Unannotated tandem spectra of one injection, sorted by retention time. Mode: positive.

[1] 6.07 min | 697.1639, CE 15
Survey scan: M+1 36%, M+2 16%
peak_mz = 697.1672 669.3307 618.4119 615.0880 611.0286 597.9830 524.5406 517.1427 429.1162 356.8618 320.1566 312.2976 311.2941 269.2441 255.2314 254.1890 211.1485 184.0766
height = 100 9 8 10 11 11 8 8 10 16 10 16 22 7 10 7 13 9

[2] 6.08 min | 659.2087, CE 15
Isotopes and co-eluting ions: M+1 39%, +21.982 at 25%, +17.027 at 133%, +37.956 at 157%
peak_mz = 659.2056 534.1121 533.1050 467.1629 385.0906 342.0648 341.0666 341.0601 301.1453 301.1364 257.1181 237.0787 194.0536 193.0489 150.0281 149.0232 121.0278 109.1032
height = 65 4 17 5 15 10 16 15 5 4 4 7 7 67 6 100 18 10

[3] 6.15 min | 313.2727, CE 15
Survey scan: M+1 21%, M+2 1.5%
peak_mz = 209.0496 208.0433 194.0267 168.0276 167.0354 166.0324 150.0087 149.0244 149.0054 141.0180 140.0168 138.0358 136.0610 134.0567 133.0531 130.0490 121.0103 112.0203
height = 4 26 5 5 7 75 5 7 25 13 100 4 5 6 10 3 10 11

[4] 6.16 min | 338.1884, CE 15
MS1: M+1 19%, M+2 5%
peak_mz = 338.1910 338.1838 308.1762 279.1125 261.1041 187.0973 187.0896 186.1038 185.0974 184.0893 149.0257 146.0305 127.0360 127.0310 126.0247 125.0164 109.1007 105.0678
height = 20 8 5 6 4 5 3 21 100 10 4 3 8 11 36 5 4 3

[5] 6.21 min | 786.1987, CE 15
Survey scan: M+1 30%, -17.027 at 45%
peak_mz = 771.1892 771.1685 770.1755 769.1797 769.1642 385.0875 341.0684 341.0602 237.0756 207.0634 194.0544 193.0495 184.0725 150.0258 149.0237 125.0002 121.0284
height = 4 5 39 37 49 7 5 4 3 4 14 100 48 4 51 3 7

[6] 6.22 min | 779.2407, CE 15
peak_mz = 779.2444 721.4625 598.4807 597.4788 575.5007 184.0734 124.9998
height = 11 2 2 6 2 100 2

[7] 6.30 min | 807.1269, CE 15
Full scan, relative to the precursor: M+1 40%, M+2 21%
peak_mz = 807.1389 807.1193 185.0761 184.0734 124.9997
height = 8 9 5 100 11

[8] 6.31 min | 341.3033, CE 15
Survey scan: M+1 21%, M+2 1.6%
peak_mz = 341.3022 324.9872 324.9802 248.9894 241.7795 241.2398 241.2337 240.2310 239.1463 186.0885 157.0782 152.0450 149.1332 149.0241 141.0694 129.8577 111.0417 109.1023
height = 12 4 3 3 2 6 10 100 3 4 2 3 5 7 3 2 2 5

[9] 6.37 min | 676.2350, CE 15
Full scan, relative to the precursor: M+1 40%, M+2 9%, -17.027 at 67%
peak_mz = 661.2195 660.2101 659.2074 642.2057 641.1957 533.1031 493.1781 386.0922 385.0907 341.0645 302.1435 301.1420 257.1155 193.0489 150.0263 149.0232 121.0278 109.1024
height = 6 47 95 6 8 22 10 8 40 27 7 30 19 91 6 100 21 10

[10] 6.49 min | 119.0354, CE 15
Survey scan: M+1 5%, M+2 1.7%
peak_mz = 119.0362 119.0325
height = 100 87

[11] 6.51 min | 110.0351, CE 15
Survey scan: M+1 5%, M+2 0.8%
peak_mz = 100.0070
height = 100

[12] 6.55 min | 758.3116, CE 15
peak_mz = 741.2830 467.1685 429.0851 355.0690 341.0154 301.1427 283.0433 282.0527 281.0506 257.1149 221.0838 207.0309 193.0506 184.0731 149.0227 147.0664 124.9998 109.1024
height = 11 9 8 7 19 11 5 9 35 5 10 9 15 100 18 9 11 4

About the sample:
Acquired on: Waters SYNAPT G2-S
